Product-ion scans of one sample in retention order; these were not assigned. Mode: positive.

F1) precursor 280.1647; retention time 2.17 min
{"peak_list": [[216.145, 1000], [198.130, 354], [244.139, 338], [217.148, 236], [127.052, 126], [234.151, 121], [161.082, 112], [245.145, 109], [100.051, 102], [130.101, 102], [196.120, 98], [98.986, 83], [143.068, 80], [156.121, 68], [263.152, 65], [195.093, 62], [118.090, 61], [114.105, 56]]}

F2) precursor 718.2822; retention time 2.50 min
{"peak_list": [[718.288, 1000], [700.280, 222], [540.177, 195], [516.171, 178], [309.053, 125], [499.170, 110], [498.153, 102], [354.062, 94], [588.204, 89], [622.079, 86], [701.277, 85], [683.256, 84], [558.193, 81], [559.187, 80], [528.172, 77], [264.079, 74], [522.176, 72], [670.271, 71]]}

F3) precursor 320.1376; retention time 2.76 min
{"peak_list": [[130.061, 1000], [148.073, 943], [145.071, 846], [170.059, 661], [187.088, 423], [159.087, 328], [127.062, 325], [99.063, 316], [102.063, 234], [128.044, 227], [256.113, 204], [171.059, 185], [205.095, 174], [173.076, 146], [238.101, 135], [206.106, 112], [142.062, 107], [100.044, 106]]}

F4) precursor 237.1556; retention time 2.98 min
{"peak_list": [[110.080, 1000], [174.144, 258], [237.156, 242], [164.137, 184], [111.089, 95], [166.072, 87], [209.161, 83], [95.071, 80], [119.101, 80], [210.163, 70], [151.081, 63], [191.106, 62], [164.189, 58], [172.959, 58], [220.123, 57], [99.056, 52], [137.036, 52], [217.071, 52]]}

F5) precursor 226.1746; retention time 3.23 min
{"peak_list": [[209.146, 1000], [125.082, 956], [154.088, 428], [210.152, 310], [181.146, 249], [202.985, 165], [136.121, 116], [226.178, 97], [166.967, 95], [194.958, 95], [123.087, 82], [169.110, 75], [212.974, 73], [125.107, 68], [171.034, 63], [98.987, 58], [156.092, 58], [165.010, 57]]}

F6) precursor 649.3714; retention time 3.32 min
{"peak_list": [[649.370, 1000], [169.112, 157], [391.010, 121], [501.286, 89], [376.220, 86], [622.077, 86], [393.022, 86], [375.189, 84], [131.091, 83], [274.020, 76], [489.270, 71], [333.173, 69], [246.134, 67], [456.243, 66], [647.364, 66], [142.950, 64], [521.297, 64], [631.358, 61]]}

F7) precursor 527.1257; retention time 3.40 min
{"peak_list": [[191.035, 1000], [169.052, 421], [393.057, 170], [375.042, 96], [376.058, 89], [192.038, 75], [350.046, 69], [209.049, 60], [365.022, 53], [394.057, 49], [141.054, 44], [411.064, 42], [170.054, 37], [261.039, 37], [325.054, 31], [133.060, 27], [227.017, 25], [239.123, 25]]}

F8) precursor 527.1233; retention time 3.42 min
{"peak_list": [[191.035, 1000], [169.052, 312], [393.057, 261], [375.032, 70], [350.050, 61], [351.056, 46], [130.096, 44], [141.056, 44], [368.055, 44], [411.070, 39], [365.016, 37], [282.014, 35], [145.056, 33], [376.032, 33], [287.008, 31], [273.176, 29], [390.020, 29], [187.071, 28]]}

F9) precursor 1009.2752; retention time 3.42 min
{"peak_list": [[169.050, 1000], [337.092, 916], [338.093, 213], [170.053, 143], [505.143, 112], [673.195, 52], [339.098, 49], [491.038, 43], [649.365, 38], [424.033, 37], [506.144, 37], [191.080, 33], [421.174, 32], [711.135, 32], [171.058, 29], [160.124, 29], [487.988, 27], [288.235, 26]]}

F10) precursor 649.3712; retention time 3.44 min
{"peak_list": [[649.377, 1000], [127.098, 170], [391.011, 134], [501.282, 124], [333.170, 122], [211.127, 114], [169.052, 88], [124.087, 88], [131.091, 77], [519.291, 68], [159.093, 61], [325.176, 60], [169.112, 53], [326.191, 50], [142.951, 50], [502.274, 47], [389.993, 46], [175.079, 44]]}

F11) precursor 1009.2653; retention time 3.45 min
{"peak_list": [[169.050, 1000], [337.095, 663], [505.130, 162], [338.093, 127], [170.056, 97], [359.085, 48], [371.149, 47], [197.092, 46], [538.208, 43], [505.511, 42], [488.990, 40], [137.058, 39], [786.097, 39], [166.080, 38], [487.217, 38], [132.130, 36], [622.081, 36], [401.225, 35]]}

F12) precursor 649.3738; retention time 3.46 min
{"peak_list": [[649.371, 1000], [127.094, 123], [169.115, 100], [211.124, 92], [631.367, 83], [501.275, 82], [289.173, 78], [491.283, 76], [256.155, 72], [247.131, 65], [274.165, 62], [333.176, 57], [391.019, 50], [343.187, 47], [142.950, 47], [169.047, 44], [193.120, 41], [365.015, 40]]}

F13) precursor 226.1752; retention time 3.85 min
{"peak_list": [[209.146, 1000], [125.083, 428], [154.089, 406], [210.149, 193], [181.150, 135], [226.173, 64], [153.079, 58], [126.087, 55], [136.124, 49], [155.095, 49], [112.083, 32], [112.032, 27], [209.196, 26], [113.093, 26], [202.985, 26], [194.961, 25], [135.919, 25], [143.961, 24]]}

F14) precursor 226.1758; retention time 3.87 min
{"peak_list": [[209.147, 1000], [125.081, 684], [210.154, 267], [154.086, 253], [181.151, 214], [153.080, 135], [226.172, 116], [110.069, 67], [166.961, 64], [155.093, 51], [97.082, 46], [108.093, 45], [98.068, 43], [180.134, 42], [133.044, 42], [156.997, 42], [202.979, 40], [158.983, 37]]}

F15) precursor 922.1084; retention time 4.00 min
{"peak_list": [[922.101, 1000], [346.192, 96], [234.138, 88], [593.916, 80], [169.078, 79], [535.087, 78], [122.089, 73], [304.065, 69], [500.901, 65], [479.951, 64], [176.064, 59], [305.134, 58], [488.517, 57], [516.133, 56], [498.248, 55], [179.100, 54], [262.916, 51], [370.154, 51]]}

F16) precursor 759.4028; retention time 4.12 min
{"peak_list": [[232.140, 1000], [378.211, 285], [233.149, 256], [234.121, 219], [252.130, 150], [111.056, 120], [216.110, 100], [214.130, 96], [128.078, 89], [129.068, 83], [106.057, 75], [248.130, 73], [340.994, 69], [448.207, 69], [644.362, 69], [217.107, 66], [342.187, 65], [517.072, 63]]}

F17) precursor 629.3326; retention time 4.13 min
{"peak_list": [[350.927, 1000], [270.953, 620], [234.927, 309], [332.913, 275], [252.942, 258], [288.967, 145], [368.939, 128], [336.910, 66], [430.911, 63], [352.929, 51], [239.087, 44], [136.945, 42], [274.957, 40], [145.073, 38], [154.955, 37], [116.078, 36], [272.953, 35], [239.129, 31]]}

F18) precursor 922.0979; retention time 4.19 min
{"peak_list": [[922.092, 1000], [350.928, 359], [430.897, 311], [332.920, 98], [528.885, 64], [416.897, 54], [331.716, 50], [454.988, 49], [136.951, 48], [759.435, 47], [448.913, 42], [335.967, 37], [218.051, 36], [531.976, 35], [514.988, 34], [139.000, 34], [294.966, 33], [670.569, 32]]}

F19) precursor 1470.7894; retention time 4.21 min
{"peak_list": [[392.951, 1000], [196.979, 833], [294.964, 773], [490.936, 744], [588.921, 600], [686.913, 424], [882.881, 217], [784.895, 170], [980.886, 102], [296.969, 80], [98.993, 64], [1078.841, 61], [492.940, 58], [1176.845, 56], [1372.806, 46], [590.930, 42], [688.928, 36], [394.975, 32]]}

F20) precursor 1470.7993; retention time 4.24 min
{"peak_list": [[392.949, 1000], [196.979, 919], [294.963, 823], [588.923, 707], [490.935, 602], [686.906, 437], [882.872, 165], [784.894, 149], [980.875, 47], [492.946, 42], [153.056, 41], [1078.844, 41], [1176.844, 40], [589.924, 38], [296.966, 36], [285.072, 34], [491.935, 34], [884.886, 33]]}

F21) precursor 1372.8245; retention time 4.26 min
{"peak_list": [[294.965, 1000], [392.951, 939], [196.978, 888], [490.938, 760], [588.926, 391], [686.907, 232], [784.897, 118], [980.857, 55], [882.888, 50], [590.938, 48], [491.935, 38], [590.903, 27], [445.873, 26], [982.871, 25], [154.058, 25], [295.017, 25], [447.023, 24], [188.105, 23]]}

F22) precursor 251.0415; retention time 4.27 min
{"peak_list": [[153.056, 1000], [136.024, 197], [110.042, 171], [154.049, 160], [129.060, 32], [128.057, 31], [186.035, 28], [155.093, 27], [190.973, 25], [140.024, 24]]}

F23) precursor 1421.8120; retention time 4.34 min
{"peak_list": [[196.978, 1000], [294.965, 728], [392.952, 725], [490.938, 366], [588.923, 357], [686.908, 234], [784.889, 130], [349.026, 103], [882.867, 100], [251.041, 62], [492.941, 58], [98.994, 51], [447.003, 49], [528.880, 44], [153.055, 43], [1078.840, 40], [1078.875, 38], [198.976, 37]]}

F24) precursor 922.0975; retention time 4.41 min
{"peak_list": [[922.088, 1000], [430.908, 266], [350.923, 196], [136.955, 81], [332.919, 73], [528.883, 70], [431.898, 38], [112.060, 36], [448.910, 31], [416.902, 30], [421.149, 26], [234.942, 24], [247.051, 24], [711.297, 24], [218.965, 23], [566.016, 23], [347.003, 22], [450.928, 22]]}

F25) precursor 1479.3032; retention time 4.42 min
{"peak_list": [[196.978, 1000], [294.963, 984], [392.951, 477], [588.926, 450], [490.934, 406], [686.901, 239], [409.984, 185], [784.879, 143], [414.926, 123], [610.880, 121], [806.897, 119], [1002.835, 116], [590.923, 111], [610.923, 100], [899.945, 97], [801.915, 92], [117.004, 87], [904.880, 85]]}

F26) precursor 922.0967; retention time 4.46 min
{"peak_list": [[922.093, 1000], [430.900, 451], [350.930, 242], [332.916, 192], [334.166, 53], [450.923, 46], [629.074, 44], [448.914, 39], [528.908, 35], [270.960, 35], [234.918, 34], [900.260, 34], [531.975, 34], [354.907, 30], [445.878, 30], [436.907, 29], [528.871, 28], [434.882, 28]]}

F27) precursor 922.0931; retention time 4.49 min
{"peak_list": [[922.096, 1000], [430.901, 399], [350.927, 372], [528.887, 134], [136.949, 87], [332.922, 61], [448.905, 59], [234.936, 48], [434.905, 45], [416.899, 43], [138.950, 39], [678.008, 37], [825.333, 37], [441.760, 37], [368.941, 36], [571.821, 36], [447.052, 32], [430.995, 31]]}

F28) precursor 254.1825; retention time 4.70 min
{"peak_list": [[195.132, 1000], [167.132, 672], [194.145, 426], [254.185, 197], [125.079, 163], [168.142, 146], [166.143, 129], [237.153, 108], [122.106, 90], [196.121, 71], [155.098, 69], [125.029, 62], [153.080, 61], [220.945, 59], [177.113, 58], [195.043, 58], [128.979, 56], [192.133, 54]]}

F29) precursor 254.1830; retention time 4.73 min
{"peak_list": [[195.131, 1000], [167.132, 681], [194.146, 517], [98.067, 248], [254.185, 171], [125.080, 159], [196.134, 155], [212.154, 63], [177.120, 62], [166.143, 54], [237.163, 54], [177.143, 44], [122.106, 41], [191.168, 39], [158.986, 36], [98.991, 35], [112.994, 32], [127.047, 32]]}

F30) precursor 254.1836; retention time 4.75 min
{"peak_list": [[195.130, 1000], [167.132, 471], [194.145, 269], [98.069, 135], [254.184, 123], [125.080, 120], [196.129, 82], [168.137, 63], [166.148, 60], [220.126, 47], [158.967, 26], [127.049, 25], [176.975, 25], [97.084, 24], [209.151, 24], [156.982, 24], [122.108, 21], [154.085, 21]]}

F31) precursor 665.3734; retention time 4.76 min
{"peak_list": [[665.375, 1000], [315.162, 239], [333.173, 223], [131.090, 123], [175.084, 97], [157.076, 85], [185.116, 84], [113.079, 70], [305.169, 70], [246.121, 69], [647.355, 68], [192.122, 67], [463.245, 64], [218.124, 63], [289.174, 63], [464.262, 61], [197.104, 57], [535.302, 54]]}

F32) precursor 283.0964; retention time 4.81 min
{"peak_list": [[185.109, 1000], [186.107, 128], [114.066, 122], [267.907, 64], [157.112, 47], [205.939, 43], [169.070, 39], [253.977, 36], [183.142, 33], [175.160, 32], [215.923, 32], [112.089, 31], [256.976, 26], [171.133, 26]]}

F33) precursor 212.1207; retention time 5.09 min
{"peak_list": [[125.080, 1000], [195.094, 355], [153.074, 178], [126.083, 145], [167.014, 59], [178.942, 56], [174.984, 53], [194.139, 53], [184.975, 53], [164.078, 47], [166.111, 46], [188.944, 45]]}

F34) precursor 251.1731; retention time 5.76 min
{"peak_list": [[110.080, 1000], [251.172, 490], [178.149, 476], [223.177, 134], [179.151, 133], [166.078, 128], [233.156, 100], [95.069, 94], [234.145, 88], [111.084, 72], [161.118, 32], [224.181, 31], [117.011, 29], [212.975, 29], [130.059, 27], [133.027, 26], [235.165, 26], [190.150, 24]]}

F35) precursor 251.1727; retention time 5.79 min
{"peak_list": [[110.081, 1000], [178.151, 410], [251.173, 360], [166.076, 182], [234.147, 130], [223.179, 98], [190.150, 72], [179.153, 62], [111.078, 52], [138.080, 44], [206.144, 44], [165.090, 41], [165.073, 33], [233.171, 31], [156.986, 30], [109.069, 27], [163.081, 27], [233.019, 27]]}

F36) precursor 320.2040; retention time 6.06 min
{"peak_list": [[261.148, 1000], [233.152, 317], [303.178, 124], [169.114, 114], [137.080, 82], [243.035, 77], [232.169, 76], [138.071, 74], [213.134, 72], [143.096, 71], [262.151, 71], [188.126, 68], [304.175, 65], [112.087, 65], [183.123, 64], [210.094, 64], [216.125, 62], [230.012, 62]]}

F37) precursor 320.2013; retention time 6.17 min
{"peak_list": [[261.145, 1000], [233.150, 432], [320.198, 275], [262.150, 240], [136.089, 132], [155.095, 123], [188.126, 83], [216.118, 83], [186.112, 76], [234.151, 69], [146.074, 64], [98.070, 58], [303.174, 54], [163.100, 51], [107.058, 47], [135.081, 40], [100.090, 37], [244.125, 37]]}

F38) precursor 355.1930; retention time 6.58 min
{"peak_list": [[155.095, 1000], [201.104, 910], [202.106, 185], [156.092, 152], [327.047, 113], [122.073, 91], [180.092, 83], [247.079, 81], [238.925, 78], [286.916, 77], [229.063, 74], [110.069, 73], [176.097, 68], [241.145, 68], [174.952, 68], [201.145, 68], [183.091, 66], [295.160, 64]]}

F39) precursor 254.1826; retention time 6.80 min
{"peak_list": [[195.129, 1000], [125.082, 256], [167.133, 210], [254.185, 178], [196.130, 154], [98.070, 124], [196.110, 72], [110.082, 57], [138.070, 56], [149.076, 54], [174.991, 50], [151.098, 48], [202.045, 44], [194.144, 42], [183.049, 42], [165.043, 41], [240.111, 36], [154.087, 35]]}

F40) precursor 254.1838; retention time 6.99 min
{"peak_list": [[195.130, 1000], [167.132, 172], [125.080, 112], [254.182, 69], [196.136, 61], [122.108, 60], [194.146, 55], [98.068, 46], [154.090, 32], [168.137, 23]]}

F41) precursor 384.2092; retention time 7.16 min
{"peak_list": [[120.091, 1000], [166.100, 532], [177.101, 208], [113.080, 145], [121.092, 129], [103.071, 90], [188.078, 83], [128.083, 76], [131.090, 74], [178.066, 63], [250.896, 63], [219.102, 62], [173.993, 61], [107.053, 60], [173.110, 58], [229.153, 55], [149.068, 51], [208.093, 50]]}

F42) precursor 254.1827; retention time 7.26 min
{"peak_list": [[195.131, 1000], [254.184, 174], [98.067, 132], [148.086, 116], [167.130, 109], [196.129, 106], [133.062, 91], [135.082, 73], [208.116, 71], [125.090, 71], [97.084, 66], [195.100, 66], [105.945, 63], [121.089, 58], [236.959, 51]]}

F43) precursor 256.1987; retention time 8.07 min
{"peak_list": [[197.146, 1000], [169.147, 704], [256.198, 210], [98.066, 151], [124.122, 133], [127.096, 124], [198.157, 117], [239.168, 100], [142.955, 92], [196.155, 87], [108.096, 72], [155.097, 71], [152.121, 67], [124.939, 63], [109.110, 55], [177.174, 55], [237.104, 55], [197.199, 53]]}

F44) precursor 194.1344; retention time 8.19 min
{"peak_list": [[135.056, 1000], [107.058, 536], [194.134, 137], [136.059, 130], [105.078, 55], [133.077, 46], [119.072, 28], [149.125, 24], [146.090, 23], [175.132, 21]]}

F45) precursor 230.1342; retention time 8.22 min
{"peak_list": [[184.123, 1000], [230.134, 737], [159.090, 213], [212.120, 186], [139.099, 172], [113.078, 128], [166.111, 115], [116.083, 115], [96.089, 94], [121.088, 77], [141.076, 69], [155.095, 54], [138.114, 50], [95.067, 40], [134.082, 35], [99.052, 31], [133.087, 31], [126.063, 31]]}

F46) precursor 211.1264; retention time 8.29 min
{"peak_list": [[114.064, 1000], [211.126, 875], [125.082, 531], [165.114, 127], [166.961, 94], [98.063, 90], [153.077, 86], [171.029, 84], [97.083, 78], [177.126, 73], [167.134, 69], [108.065, 66], [95.060, 64], [184.972, 62], [195.128, 61], [171.065, 59], [111.872, 58], [136.063, 56]]}

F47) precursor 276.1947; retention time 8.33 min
{"peak_list": [[120.092, 1000], [259.163, 745], [175.101, 578], [132.076, 354], [186.145, 287], [146.074, 264], [259.001, 247], [231.171, 241], [121.082, 237], [203.101, 178], [191.096, 161], [219.090, 160], [168.099, 153], [187.132, 141], [204.105, 138], [276.192, 137], [257.115, 128], [190.114, 126]]}

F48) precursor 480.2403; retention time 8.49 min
{"peak_list": [[255.117, 1000], [188.087, 407], [152.072, 248], [247.128, 200], [201.119, 195], [146.072, 158], [159.110, 131], [138.066, 126], [384.272, 112], [167.094, 107], [227.123, 102], [120.090, 100], [256.115, 95], [168.093, 92], [227.097, 87], [112.092, 87], [239.133, 79], [209.115, 76]]}

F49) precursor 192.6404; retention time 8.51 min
{"peak_list": [[177.152, 1000], [176.144, 747], [189.156, 462], [149.117, 411], [175.137, 399], [150.127, 396], [163.138, 226], [135.054, 190], [135.103, 175], [162.128, 161], [114.065, 159], [133.076, 140], [151.104, 125], [190.161, 125], [132.066, 125], [148.115, 110], [178.153, 109], [151.129, 90]]}

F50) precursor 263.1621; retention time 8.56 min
{"peak_list": [[120.092, 1000], [103.065, 241], [116.086, 141], [202.107, 129], [199.143, 100], [161.119, 85], [227.117, 84], [112.125, 80], [138.105, 78], [145.092, 77], [183.080, 70], [110.081, 69], [152.081, 69], [157.094, 66], [167.092, 66], [179.012, 66], [121.112, 66], [261.188, 66]]}

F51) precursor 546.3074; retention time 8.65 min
{"peak_list": [[320.189, 1000], [260.151, 695], [302.178, 201], [321.193, 197], [242.139, 148], [261.152, 111], [256.168, 64], [214.140, 58], [322.200, 53], [262.157, 25], [229.177, 25], [303.180, 24], [284.168, 22]]}

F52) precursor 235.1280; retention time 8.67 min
{"peak_list": [[120.091, 1000], [103.063, 443], [121.094, 250], [144.094, 240], [162.104, 222], [114.053, 102], [105.076, 100], [146.069, 95], [144.073, 92], [148.085, 90], [132.091, 86], [207.131, 85], [129.087, 84], [125.038, 78], [160.086, 73], [188.128, 69], [166.970, 65], [120.151, 62]]}

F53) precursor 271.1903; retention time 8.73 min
{"peak_list": [[112.086, 1000], [174.127, 475], [128.118, 186], [225.177, 167], [214.144, 160], [226.180, 153], [224.109, 136], [110.086, 133], [128.080, 128], [113.088, 114], [212.133, 114], [103.060, 99], [130.100, 99], [142.099, 99], [98.067, 91], [188.088, 83], [181.118, 73], [167.107, 73]]}

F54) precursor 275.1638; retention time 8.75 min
{"peak_list": [[132.092, 1000], [120.091, 913], [146.072, 785], [188.089, 560], [186.108, 491], [231.131, 395], [144.089, 345], [275.162, 313], [214.142, 302], [118.078, 224], [170.083, 173], [105.078, 170], [142.108, 160], [194.100, 154], [115.065, 153], [133.094, 143], [117.068, 132], [178.092, 130]]}

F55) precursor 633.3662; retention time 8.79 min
{"peak_list": [[201.142, 1000], [344.172, 581], [229.140, 539], [345.177, 157], [112.060, 155], [320.187, 152], [301.146, 139], [298.173, 136], [231.133, 120], [202.142, 118], [227.171, 116], [256.156, 111], [290.197, 107], [131.092, 105], [427.191, 100], [183.132, 96], [283.169, 96], [232.145, 93]]}

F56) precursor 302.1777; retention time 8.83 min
{"peak_list": [[242.139, 1000], [214.142, 917], [302.177, 814], [260.150, 270], [243.142, 193], [274.179, 113], [215.146, 97], [224.127, 94], [196.130, 91], [142.097, 75], [151.076, 69], [211.117, 54], [98.106, 49], [187.142, 47], [256.159, 46], [169.089, 43], [275.186, 39], [144.116, 38]]}

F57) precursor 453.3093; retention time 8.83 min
{"peak_list": [[227.159, 1000], [183.127, 221], [227.124, 210], [181.150, 209], [229.137, 154], [116.081, 101], [234.144, 96], [249.193, 84], [153.153, 67], [228.162, 66], [118.096, 65], [209.147, 64], [295.203, 44], [110.079, 40], [181.112, 38], [209.106, 37], [296.203, 30], [199.161, 28]]}

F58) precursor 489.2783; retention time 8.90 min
{"peak_list": [[261.147, 1000], [215.137, 418], [227.160, 340], [187.145, 319], [262.152, 274], [228.123, 221], [233.154, 221], [256.168, 182], [118.095, 177], [101.082, 158], [116.081, 155], [229.139, 150], [231.076, 141], [227.122, 135], [263.161, 135], [201.139, 131], [489.285, 130], [136.085, 126]]}

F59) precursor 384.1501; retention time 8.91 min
{"peak_list": [[252.094, 1000], [162.092, 166], [234.083, 138], [192.068, 116], [253.098, 103], [188.072, 95], [206.086, 93], [136.073, 80], [384.148, 32], [163.094, 23], [235.087, 23], [254.102, 21]]}

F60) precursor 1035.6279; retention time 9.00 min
{"peak_list": [[413.276, 1000], [526.371, 590], [725.483, 542], [342.233, 410], [1035.622, 392], [654.440, 381], [510.267, 342], [854.536, 283], [414.283, 272], [229.137, 232], [726.480, 229], [313.215, 195], [498.374, 188], [623.361, 158], [513.307, 147], [541.344, 142], [655.451, 140], [314.218, 117]]}

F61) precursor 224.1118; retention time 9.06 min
{"peak_list": [[136.089, 1000], [119.060, 295], [123.055, 271], [137.092, 227], [165.072, 148], [147.057, 110], [95.058, 103], [107.070, 81], [152.086, 70], [177.125, 67], [169.056, 66], [177.095, 64], [132.093, 63], [179.059, 60], [105.082, 59], [222.097, 55], [184.130, 54], [191.018, 54]]}

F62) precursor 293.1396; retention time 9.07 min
{"peak_list": [[136.087, 1000], [123.055, 245], [165.069, 240], [182.097, 165], [119.060, 142], [147.056, 111], [183.100, 67], [202.105, 64], [137.090, 56], [247.127, 41], [166.069, 38], [245.119, 37], [234.106, 32], [142.076, 25], [125.083, 25], [121.090, 24], [107.055, 22], [186.096, 22]]}

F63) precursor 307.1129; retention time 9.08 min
{"peak_list": [[204.062, 1000], [307.116, 867], [241.129, 780], [124.097, 585], [184.022, 338], [120.053, 276], [95.068, 232], [211.164, 206], [214.117, 191], [108.058, 173], [213.128, 156], [123.089, 133], [125.105, 132], [136.052, 130], [213.150, 108], [167.077, 104], [292.166, 99], [242.133, 97]]}

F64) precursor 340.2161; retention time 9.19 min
{"peak_list": [[116.082, 1000], [197.148, 792], [191.134, 738], [169.150, 180], [117.081, 148], [281.113, 125], [120.090, 122], [178.081, 104], [254.169, 102], [115.951, 100], [294.198, 100], [110.080, 98], [267.152, 91], [209.078, 89], [121.098, 86], [220.935, 85], [152.118, 82], [150.109, 80]]}

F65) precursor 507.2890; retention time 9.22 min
{"peak_list": [[265.140, 1000], [267.140, 235], [266.144, 150], [152.043, 105], [245.144, 40], [233.136, 37], [283.149, 35], [243.154, 34], [114.062, 31], [268.156, 30], [322.171, 30], [243.200, 29], [268.111, 27], [159.101, 26], [158.053, 25], [505.236, 24], [186.091, 24], [185.082, 24]]}

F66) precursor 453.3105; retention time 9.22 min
{"peak_list": [[211.163, 1000], [212.165, 150], [183.165, 142], [197.146, 141], [245.151, 137], [243.154, 109], [132.114, 78], [240.094, 54], [244.162, 38], [154.083, 28], [120.090, 25], [138.143, 22], [184.171, 22], [210.044, 22], [303.102, 21]]}

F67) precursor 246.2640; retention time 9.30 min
{"peak_list": [[246.263, 1000], [228.253, 270], [154.085, 118], [102.099, 106], [98.006, 80], [172.138, 72], [103.100, 60], [137.050, 57], [100.085, 56], [185.060, 54], [187.072, 54], [188.077, 54], [206.081, 54], [112.033, 53], [161.110, 51], [144.057, 49], [103.059, 47], [121.087, 47]]}

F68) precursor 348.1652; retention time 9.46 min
{"peak_list": [[160.053, 1000], [201.083, 674], [136.074, 230], [144.076, 176], [152.063, 176], [173.085, 143], [182.103, 100], [143.074, 97], [212.054, 85], [153.055, 84], [144.053, 78], [132.059, 77], [346.225, 75], [316.157, 75], [137.086, 73], [114.875, 71], [170.073, 70], [110.069, 70]]}

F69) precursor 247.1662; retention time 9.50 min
{"peak_list": [[120.091, 1000], [174.141, 808], [103.061, 203], [118.074, 198], [154.083, 175], [219.177, 144], [157.113, 142], [105.081, 122], [175.141, 104], [132.057, 76], [142.092, 75], [120.042, 74], [115.079, 72], [174.113, 68], [121.093, 67], [176.026, 67], [176.149, 66], [169.099, 63]]}

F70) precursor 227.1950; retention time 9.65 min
{"peak_list": [[154.174, 1000], [182.170, 494], [114.101, 473], [227.196, 191], [212.063, 173], [97.074, 141], [115.105, 99], [108.020, 86], [137.123, 84], [136.089, 82], [105.010, 78], [161.036, 77], [199.200, 77], [215.995, 77], [135.058, 75], [122.106, 71], [172.084, 70], [180.050, 68]]}

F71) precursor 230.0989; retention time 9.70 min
{"peak_list": [[212.056, 1000], [212.123, 181], [213.054, 151], [158.044, 149], [108.053, 94], [183.106, 86], [184.126, 65], [186.076, 63], [184.053, 63], [156.097, 59], [201.082, 56], [126.060, 45], [214.053, 45], [213.132, 44], [138.047, 35], [124.033, 35], [169.026, 35], [168.971, 34]]}

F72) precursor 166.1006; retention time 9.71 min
{"peak_list": [[120.091, 1000], [103.065, 532], [121.095, 131], [107.060, 64], [138.088, 64], [102.058, 48], [149.093, 47], [119.077, 44], [134.031, 41], [135.098, 38], [136.049, 37], [131.063, 36], [108.088, 35], [157.012, 34], [137.080, 33], [149.061, 31], [150.107, 31], [126.073, 30]]}

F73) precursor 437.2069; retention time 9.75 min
{"peak_list": [[230.100, 1000], [245.116, 228], [231.103, 216], [120.090, 133], [178.086, 119], [203.095, 83], [390.228, 72], [166.101, 68], [188.085, 66], [108.087, 61], [147.134, 60], [112.064, 57], [135.091, 56], [201.096, 54], [230.066, 54], [349.132, 53], [264.115, 50], [202.171, 49]]}

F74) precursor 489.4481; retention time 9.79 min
{"peak_list": [[444.389, 1000], [489.449, 385], [445.396, 294], [426.381, 131], [97.003, 111], [446.389, 93], [195.113, 88], [369.210, 81], [253.121, 69], [167.098, 67], [286.173, 67], [353.225, 67], [98.111, 61], [255.092, 58], [109.080, 57], [283.137, 57], [427.387, 57], [215.159, 56]]}

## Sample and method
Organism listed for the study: Colostethus panamansis
Acquired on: maXis
Run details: extract: ethyl acetate; setting: dorsal skin; medium: R2A broth
Project: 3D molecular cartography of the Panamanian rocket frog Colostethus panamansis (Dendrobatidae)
